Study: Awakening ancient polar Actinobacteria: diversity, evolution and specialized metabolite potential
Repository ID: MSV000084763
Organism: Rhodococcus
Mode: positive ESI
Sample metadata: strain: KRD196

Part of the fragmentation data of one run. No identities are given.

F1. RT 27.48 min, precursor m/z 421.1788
131.0497,10
133.0656,23
148.8382,5
158.1559,5
170.0970,100
171.0999,13
207.7558,8
229.7522,5
253.7914,5
257.1534,5
277.1594,70
278.1634,10
283.9699,5
284.0667,16
299.1422,7
312.7636,5
344.8700,5
373.4292,6
389.6989,7
389.7385,6
389.7556,8
389.7952,7

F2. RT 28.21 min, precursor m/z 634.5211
196.1130,2
207.7595,2
266.1919,4
278.1914,4
280.1715,2
284.0667,6
329.6595,2
348.2703,6
358.2533,4
376.2647,50
377.2683,17
389.7681,5
394.2752,100
395.2785,27
396.2841,2
418.6829,3
472.6550,3

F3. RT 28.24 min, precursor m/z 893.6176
284.0668,5
389.7940,4
418.6505,2
448.7085,2
539.2429,26
540.2471,7
646.1359,4
809.6450,2
840.4175,3
851.5716,100
852.5750,38
853.5725,2

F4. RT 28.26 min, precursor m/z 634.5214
229.8590,6
257.8464,5
284.0671,18
363.6770,5
369.7026,5
376.2649,49
389.7753,12
389.8073,7
390.7465,5
394.2751,100
395.2779,18
401.0732,5
418.6659,6
430.1637,6
448.6803,10
483.0937,6
504.4825,6
537.7564,6
554.0314,5
569.8323,5
613.7820,5
617.3217,7

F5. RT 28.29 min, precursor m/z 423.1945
133.0655,51
134.0686,4
135.9140,2
199.0096,2
258.2691,2
279.1752,100
280.0038,2
280.1788,14
284.0670,9
301.1576,23
319.1682,5
329.6633,4
329.6953,2
335.1674,2
370.2994,2
373.4461,3
389.7357,3
389.7787,5
389.8246,3
418.6725,4

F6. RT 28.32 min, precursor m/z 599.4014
165.8856,3
165.9708,2
230.0978,4
232.1136,6
258.0923,13
283.9825,3
284.0673,9
329.6619,4
347.1561,6
355.7159,2
373.4339,4
375.1503,100
376.1535,27
377.4268,3
389.7798,4
389.7973,5
418.6577,4
502.0275,3
537.7460,4
563.1971,3
578.2200,3
594.0410,3

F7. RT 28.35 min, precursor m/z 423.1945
113.1446,2
124.8559,2
133.0654,52
173.0981,3
187.2349,2
209.1880,2
242.8741,2
279.1752,100
280.1786,18
284.0672,8
301.1574,25
302.1586,3
319.1689,5
329.6633,4
335.1775,2
365.7928,2
373.4498,3
389.7745,7
418.6838,3

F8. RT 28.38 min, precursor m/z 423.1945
107.0708,3
117.0506,2
133.0654,47
134.0686,4
137.0223,3
166.9344,3
207.7573,4
267.1902,3
279.1751,100
280.1789,22
284.0664,9
301.1572,24
302.1598,4
319.1664,4
329.6554,4
335.1947,3
365.1949,15
372.2123,2
389.7841,3
389.8097,7
418.7057,4
420.0747,3

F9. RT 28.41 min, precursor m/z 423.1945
125.9067,3
133.0655,53
158.1047,3
204.1845,4
257.2975,4
277.8749,3
279.1752,100
280.1785,18
284.0668,12
301.1573,22
308.1880,3
329.6693,3
329.6818,3
335.1718,5
361.2160,4
373.4430,4
389.7982,9
389.8319,5
391.2655,3
418.6693,4

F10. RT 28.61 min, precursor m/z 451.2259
284.0665,5
303.1365,100
304.1398,11
321.1461,3
344.1606,2
389.8053,4
448.7253,2

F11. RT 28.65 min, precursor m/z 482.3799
207.7653,2
232.1129,100
233.1162,14
283.1777,2
284.0667,4
389.7572,3
418.6730,2
448.7063,2
482.3803,2

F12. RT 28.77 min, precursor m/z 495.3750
129.8797,2
190.8077,2
261.9068,2
271.1238,100
272.1273,16
280.9033,3
284.0669,9
288.7406,2
289.0511,2
377.7021,2
389.7654,7
418.6847,3
495.3737,4
